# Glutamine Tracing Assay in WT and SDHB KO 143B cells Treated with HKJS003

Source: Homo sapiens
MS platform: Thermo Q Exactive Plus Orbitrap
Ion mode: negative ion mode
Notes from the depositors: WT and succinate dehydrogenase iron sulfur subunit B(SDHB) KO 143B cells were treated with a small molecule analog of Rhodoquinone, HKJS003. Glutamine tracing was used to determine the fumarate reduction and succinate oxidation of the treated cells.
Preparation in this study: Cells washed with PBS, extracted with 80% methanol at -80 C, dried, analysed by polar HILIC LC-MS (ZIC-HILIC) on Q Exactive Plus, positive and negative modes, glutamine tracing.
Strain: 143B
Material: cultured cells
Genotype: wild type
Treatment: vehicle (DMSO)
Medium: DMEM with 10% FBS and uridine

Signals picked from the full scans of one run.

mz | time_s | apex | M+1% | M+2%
128.071 | 931 | 5.6e4 | - | -
223.083 | 931 | 5.5e4 | - | -
186.067 | 937 | 8.4e4 | - | -
93.000 | 937 | 7.6e4 | - | -
122.071 | 937 | 7.3e4 | - | -
131.043 | 937 | 6.7e4 | - | -
174.030 | 937 | 6.1e4 | - | -
147.019 | 937 | 6.1e4 | - | -
161.913 | 938 | 7.9e4 | - | -
106.044 | 940 | 8.2e4 | - | -
106.036 | 940 | 7.0e4 | - | -
149.060 | 940 | 6.8e4 | - | -
180.989 | 941 | 6.7e4 | - | -
96.959 | 941 | 5.6e4 | - | -
118.932 | 941 | 5.5e4 | - | -
102.018 | 944 | 7.7e4 | - | -
160.892 | 944 | 6.2e4 | - | -
150.001 | 946 | 6.5e4 | - | -
117.020 | 947 | 3.1e5 | - | -
204.052 | 947 | 6.4e4 | - | -
174.946 | 947 | 5.7e4 | - | -
216.052 | 948 | 8.9e4 | - | -
169.061 | 948 | 8.1e4 | - | -
168.077 | 948 | 7.7e4 | - | -
181.072 | 948 | 7.5e4 | - | -
183.138 | 948 | 7.4e4 | - | -
204.077 | 948 | 6.6e4 | - | -
129.018 | 948 | 6.2e4 | - | -
93.019 | 948 | 5.8e4 | - | -
121.003 | 950 | 8.5e4 | - | -
123.066 | 950 | 8.2e4 | - | -
207.052 | 950 | 7.1e4 | - | -
151.070 | 950 | 6.5e4 | - | -
125.071 | 950 | 6.4e4 | - | -
223.083 | 950 | 5.9e4 | - | -
117.020 | 951 | 2.7e5 | - | -
197.083 | 951 | 1.1e5 | - | -
188.082 | 951 | 8.5e4 | - | -
192.041 | 951 | 8.3e4 | - | -
121.059 | 951 | 7.7e4 | - | -
